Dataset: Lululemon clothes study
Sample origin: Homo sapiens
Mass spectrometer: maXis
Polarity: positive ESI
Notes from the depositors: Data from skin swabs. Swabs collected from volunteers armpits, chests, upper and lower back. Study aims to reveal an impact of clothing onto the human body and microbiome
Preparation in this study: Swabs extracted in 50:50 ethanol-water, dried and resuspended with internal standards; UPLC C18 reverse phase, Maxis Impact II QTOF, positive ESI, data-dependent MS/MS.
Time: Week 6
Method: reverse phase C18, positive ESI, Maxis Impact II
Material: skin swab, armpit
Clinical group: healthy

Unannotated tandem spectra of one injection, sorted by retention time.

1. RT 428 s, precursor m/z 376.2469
m/z (Th)|intensity
117.091|0.17
173.051|0.18
194.099|0.11
203.112|0.27
214.158|0.15
231.095|0.11
249.103|0.19
261.148|0.15
262.173|0.11
269.083|0.19
289.133|0.20
290.193|0.11
290.689|0.20
307.140|0.12
318.205|0.15
318.703|0.11
347.181|0.26
376.247|1.00

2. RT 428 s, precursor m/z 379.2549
m/z (Th)|intensity
118.082|0.19
173.145|0.22
174.156|0.28
191.054|0.16
204.107|0.18
232.095|0.23
247.124|0.18
250.101|0.29
251.069|0.29
278.128|0.19
298.248|0.17
308.228|0.21
348.177|0.14
361.834|0.15
374.979|0.18
376.753|0.48
377.247|1.00
379.260|0.97

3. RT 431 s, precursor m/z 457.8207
m/z (Th)|intensity
89.059|1.00
111.116|0.55
125.136|0.59
177.115|0.80
188.107|0.90
189.046|0.63
221.135|0.71
232.125|0.59
254.151|0.61
349.881|0.59
351.203|0.59
351.704|0.75
353.353|0.59
377.212|0.90
429.305|0.61
433.755|0.59
448.322|0.67
455.793|0.71

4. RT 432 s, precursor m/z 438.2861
m/z (Th)|intensity
89.059|0.18
97.099|0.14
106.951|0.16
116.983|0.17
117.089|0.39
133.086|0.21
135.106|0.15
157.124|0.16
177.116|0.16
188.097|0.15
201.012|0.20
221.135|0.18
233.075|0.16
333.311|0.16
347.173|0.17
427.287|0.15
435.786|0.23
438.288|1.00

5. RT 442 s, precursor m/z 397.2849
m/z (Th)|intensity
77.057|0.10
81.031|0.35
115.111|1.00
117.092|0.89
135.099|0.15
173.154|0.65
174.158|0.08
175.133|0.54
191.161|0.08
213.153|0.09
231.193|0.16
233.176|0.22
271.811|0.08
291.213|0.17
311.222|0.13
367.271|0.08
371.245|0.09
387.268|0.11

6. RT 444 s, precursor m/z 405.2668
m/z (Th)|intensity
115.112|0.20
116.108|0.14
171.029|0.13
173.153|0.49
174.091|0.16
195.122|0.23
203.112|0.14
205.087|0.18
215.088|0.15
232.106|0.14
291.204|0.14
312.237|0.13
319.191|0.26
347.178|0.25
376.254|0.17
386.238|0.14
391.342|0.64
405.268|1.00

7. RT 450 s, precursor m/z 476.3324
m/z (Th)|intensity
81.031|0.32
99.080|0.30
115.074|0.11
117.091|0.68
157.122|1.00
158.125|0.11
159.136|0.09
175.132|0.26
207.140|0.09
215.162|0.25
233.174|0.20
251.189|0.10
291.214|0.18
295.188|0.11
331.252|0.15
349.252|0.09
371.241|0.11
429.279|0.13

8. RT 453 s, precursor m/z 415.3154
m/z (Th)|intensity
99.082|0.05
115.074|0.14
115.112|0.50
116.116|0.07
117.091|1.00
118.094|0.09
135.099|0.08
173.153|0.19
174.148|0.05
175.132|0.79
176.134|0.10
215.167|0.05
233.175|0.40
234.180|0.05
291.214|0.14
309.226|0.07
349.255|0.09
413.328|0.05

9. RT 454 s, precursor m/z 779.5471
m/z (Th)|intensity
89.061|0.04
133.086|0.03
184.077|0.04
191.023|0.05
193.012|0.03
264.065|0.03
309.081|0.04
434.788|0.06
443.267|0.04
458.349|0.05
533.313|0.03
540.267|0.03
655.383|0.04
736.063|0.03
772.459|0.04
775.745|0.03
776.601|0.03
779.546|1.00

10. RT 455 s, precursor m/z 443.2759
m/z (Th)|intensity
115.111|0.37
156.057|0.27
173.155|0.21
174.068|0.23
191.021|0.18
206.041|0.24
207.017|0.29
233.179|0.20
247.048|0.23
249.046|0.29
250.063|0.20
251.065|0.35
252.066|0.22
262.066|0.30
289.096|0.28
304.103|0.19
307.046|0.26
443.277|1.00

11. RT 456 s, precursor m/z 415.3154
m/z (Th)|intensity
101.097|0.06
115.075|0.09
115.112|0.50
117.091|1.00
118.095|0.08
135.101|0.09
173.117|0.07
173.152|0.26
175.132|0.63
176.136|0.06
233.174|0.23
251.181|0.05
291.214|0.17
349.257|0.10

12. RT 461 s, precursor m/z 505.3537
m/z (Th)|intensity
81.032|0.20
99.081|0.54
100.083|0.17
101.096|0.10
115.075|0.15
117.091|0.61
157.122|1.00
158.124|0.17
175.133|0.45
176.136|0.12
177.125|0.10
215.164|0.33
233.175|0.35
273.206|0.10
291.214|0.20
353.234|0.10
371.238|0.15
429.279|0.22

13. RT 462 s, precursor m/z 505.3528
m/z (Th)|intensity
81.031|0.29
99.081|0.67
101.098|0.10
115.076|0.21
117.091|0.51
157.122|1.00
158.125|0.23
175.133|0.29
206.142|0.21
215.163|0.23
233.175|0.36
235.159|0.14
291.216|0.18
295.189|0.12
353.227|0.19
371.241|0.15
411.272|0.11
429.283|0.13

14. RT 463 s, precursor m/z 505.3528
m/z (Th)|intensity
81.031|0.19
99.081|0.47
101.097|0.19
115.075|0.15
117.091|0.34
157.122|1.00
158.127|0.27
173.115|0.13
175.133|0.59
189.005|0.15
215.163|0.18
233.174|0.27
235.159|0.24
291.216|0.18
349.256|0.16
353.226|0.19
371.238|0.16
487.328|0.14

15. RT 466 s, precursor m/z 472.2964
m/z (Th)|intensity
115.112|0.97
161.014|0.65
173.155|0.66
174.071|0.49
189.004|0.46
191.020|0.97
211.034|0.45
246.063|0.77
249.033|0.44
249.062|0.87
251.057|0.87
268.058|0.54
305.082|0.63
307.102|1.00
365.144|0.92
387.295|0.45
405.181|0.56
472.298|0.97

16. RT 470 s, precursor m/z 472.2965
m/z (Th)|intensity
115.115|0.51
116.118|0.23
117.091|0.21
175.068|0.25
231.055|0.25
232.207|0.21
234.181|0.23
249.047|0.22
250.071|0.28
251.061|0.29
261.129|0.21
263.032|0.22
307.096|0.23
309.097|0.41
365.144|0.21
405.172|0.27
470.738|0.23
472.298|1.00

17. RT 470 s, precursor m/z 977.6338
m/z (Th)|intensity
473.308|0.06
519.321|0.08
680.412|0.06
718.499|0.07
775.553|0.05
892.044|0.08
908.764|0.07
908.848|0.08
909.185|0.06
909.650|1.00
909.816|0.05
910.648|0.57
910.747|0.06
910.843|0.06
911.650|0.20
911.787|0.07
913.712|0.07
962.857|0.09

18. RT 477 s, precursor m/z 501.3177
m/z (Th)|intensity
115.110|0.26
117.091|0.19
163.010|0.12
173.152|0.34
175.135|0.30
191.022|0.20
193.014|0.15
207.018|0.15
209.030|0.14
249.064|0.52
292.096|0.14
365.138|0.20
367.111|0.13
369.151|0.19
464.214|0.24
481.227|0.15
499.815|0.37
501.321|1.00

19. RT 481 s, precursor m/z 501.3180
m/z (Th)|intensity
115.112|0.53
117.092|0.16
173.154|0.36
173.192|0.12
189.001|0.17
191.025|0.27
207.013|0.14
231.046|0.14
247.045|0.43
249.042|0.22
249.062|0.21
251.060|0.19
262.067|0.17
263.118|0.13
289.095|0.15
305.091|0.20
309.100|0.16
501.320|1.00

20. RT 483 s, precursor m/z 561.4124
m/z (Th)|intensity
81.031|0.39
99.082|0.42
115.074|0.27
116.081|0.11
117.091|0.69
118.096|0.11
157.122|1.00
158.126|0.17
175.133|0.50
176.141|0.12
177.123|0.12
215.164|0.42
233.175|0.60
235.161|0.20
273.209|0.15
291.215|0.20
407.306|0.14
429.283|0.11

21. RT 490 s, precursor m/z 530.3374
m/z (Th)|intensity
115.111|0.84
117.090|0.84
173.154|0.39
191.022|0.45
233.172|0.41
247.008|0.27
247.046|0.55
249.057|0.41
305.065|0.29
307.098|0.36
309.109|0.26
347.136|0.30
363.139|0.38
365.148|0.31
423.193|0.42
481.230|0.32
483.229|0.37
530.343|1.00

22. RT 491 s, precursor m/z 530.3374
m/z (Th)|intensity
97.104|0.27
115.112|0.70
117.089|0.26
173.153|0.50
175.137|0.34
189.003|0.14
192.038|0.14
247.045|0.38
249.057|0.29
262.067|0.16
305.090|0.23
309.104|0.21
365.149|0.17
367.149|0.21
423.189|0.15
424.189|0.15
465.344|0.17
530.341|1.00

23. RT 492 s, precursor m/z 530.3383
m/z (Th)|intensity
101.105|0.20
115.112|0.61
117.093|0.74
173.152|0.44
174.072|0.22
191.022|0.38
193.018|0.46
209.031|0.28
233.172|0.37
247.050|0.30
248.043|0.22
249.066|0.31
305.094|0.32
307.099|0.24
363.140|0.23
420.199|0.24
481.242|0.20
530.342|1.00

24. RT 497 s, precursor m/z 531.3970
m/z (Th)|intensity
99.083|0.08
101.096|0.06
115.076|0.22
115.112|0.74
117.092|1.00
118.093|0.07
135.099|0.06
157.121|0.08
173.120|0.09
173.154|0.46
174.154|0.07
175.132|0.57
176.137|0.09
231.193|0.07
233.173|0.33
234.177|0.07
291.216|0.10
349.255|0.10

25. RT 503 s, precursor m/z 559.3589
m/z (Th)|intensity
115.113|0.29
117.090|0.18
173.154|0.26
175.133|0.21
191.018|0.08
197.007|0.08
231.197|0.14
233.172|0.11
247.051|0.14
249.044|0.16
251.065|0.11
289.095|0.15
307.106|0.12
309.228|0.08
365.151|0.09
367.143|0.09
481.205|0.08
559.364|1.00

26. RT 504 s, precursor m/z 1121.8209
m/z (Th)|intensity
115.111|0.31
117.091|0.31
173.153|1.00
174.158|0.39
175.138|0.34
249.067|0.27
250.203|0.28
257.040|0.25
291.211|0.28
307.256|0.37
349.219|0.27
349.271|0.26
481.379|0.34
766.404|0.29
998.664|0.27
1061.786|0.57
1062.805|0.41
1119.840|0.47

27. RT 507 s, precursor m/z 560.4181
m/z (Th)|intensity
99.080|0.11
101.096|0.17
115.075|0.22
115.112|0.47
116.115|0.07
117.091|1.00
118.094|0.11
159.136|0.10
173.154|0.47
175.133|0.45
205.090|0.06
231.194|0.10
232.195|0.08
233.177|0.31
234.175|0.08
291.215|0.08
349.258|0.07
465.351|0.10

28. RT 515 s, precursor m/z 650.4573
m/z (Th)|intensity
81.030|0.16
99.082|0.38
115.076|0.20
117.091|0.52
157.123|1.00
175.133|0.35
206.143|0.14
215.161|0.28
233.175|0.47
235.162|0.15
291.218|0.16
328.096|0.14
371.238|0.16
407.303|0.14
429.281|0.20
582.392|0.14
582.438|0.15
582.906|0.26

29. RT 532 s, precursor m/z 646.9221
m/z (Th)|intensity
98.105|0.37
115.110|0.88
117.092|0.72
173.129|0.46
173.154|1.00
175.071|0.48
175.131|0.57
191.018|0.59
231.053|0.36
233.177|0.37
251.059|0.81
251.160|0.48
289.236|0.46
307.099|0.48
307.245|0.41
309.228|0.39
347.236|0.36
646.924|0.71

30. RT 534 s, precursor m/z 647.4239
m/z (Th)|intensity
87.037|0.17
115.112|0.30
117.091|0.21
173.154|1.00
174.156|0.20
191.019|0.34
191.144|0.17
207.020|0.17
231.197|0.25
232.259|0.20
233.171|0.22
249.201|0.19
308.074|0.16
349.259|0.21
365.136|0.17
639.468|0.24
645.460|0.17
647.417|0.55

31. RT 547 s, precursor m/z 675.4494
m/z (Th)|intensity
101.098|0.30
115.076|0.25
115.112|0.99
117.090|1.00
173.153|0.80
174.157|0.23
175.132|0.87
193.016|0.19
231.196|0.49
232.203|0.22
233.176|0.37
291.218|0.26
292.218|0.26
350.267|0.26
671.474|0.21
671.973|0.65
672.469|0.32
675.443|0.26

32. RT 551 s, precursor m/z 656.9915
m/z (Th)|intensity
115.075|0.16
115.113|0.46
117.091|0.45
173.152|1.00
174.153|0.19
175.134|0.47
191.160|0.15
217.191|0.16
231.194|0.31
233.174|0.48
250.202|0.14
291.218|0.23
347.248|0.16
349.256|0.14
407.303|0.23
429.286|0.26
443.294|0.14
465.348|0.21

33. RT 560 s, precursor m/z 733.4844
m/z (Th)|intensity
115.113|0.46
116.126|0.16
160.981|0.15
173.151|0.43
175.130|0.22
255.111|0.17
291.217|0.21
347.141|0.16
363.139|0.14
365.286|0.18
600.323|0.15
694.174|0.16
728.559|0.16
729.514|1.00
730.011|0.73
730.511|0.33
730.999|0.15
733.480|0.16

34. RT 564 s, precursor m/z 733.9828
m/z (Th)|intensity
99.079|0.23
117.089|0.45
173.151|0.53
232.062|0.27
233.140|0.28
233.178|0.24
247.037|0.24
251.056|0.22
349.289|0.23
367.260|0.24
445.313|0.34
496.332|0.26
521.388|0.22
666.561|0.22
728.182|0.22
729.521|0.44
730.009|1.00
730.508|0.23

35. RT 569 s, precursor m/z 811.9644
m/z (Th)|intensity
191.172|0.04
233.179|0.04
720.026|0.05
727.507|0.73
728.011|1.00
728.102|0.06
728.512|0.40
729.017|0.20
729.512|0.06
749.090|0.04
756.520|0.16
757.029|0.20

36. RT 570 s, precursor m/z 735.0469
m/z (Th)|intensity
101.097|0.17
115.074|0.16
115.112|0.45
117.092|0.81
133.084|0.09
173.116|0.14
173.154|1.00
174.155|0.23
175.133|0.52
176.138|0.10
231.198|0.17
233.174|0.40
234.179|0.15
291.217|0.42
349.255|0.11
367.269|0.09
407.307|0.09
523.387|0.09

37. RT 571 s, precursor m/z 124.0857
m/z (Th)|intensity
123.958|0.24
124.088|1.00

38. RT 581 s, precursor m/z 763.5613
m/z (Th)|intensity
101.095|0.23
115.075|0.30
115.113|0.40
116.113|0.15
117.091|0.73
118.093|0.22
173.153|1.00
175.133|0.82
215.173|0.13
231.192|0.57
233.174|0.49
234.182|0.17
291.216|0.42
349.257|0.23
407.304|0.15
408.301|0.19
465.348|0.16
759.550|0.14

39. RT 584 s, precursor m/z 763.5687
m/z (Th)|intensity
101.097|0.21
115.075|0.21
115.112|0.59
117.091|0.47
118.094|0.13
173.154|1.00
174.155|0.14
175.133|0.61
231.197|0.32
233.176|0.37
234.182|0.12
251.183|0.12
291.214|0.13
292.222|0.12
309.224|0.11
349.256|0.18
350.264|0.09
407.300|0.17
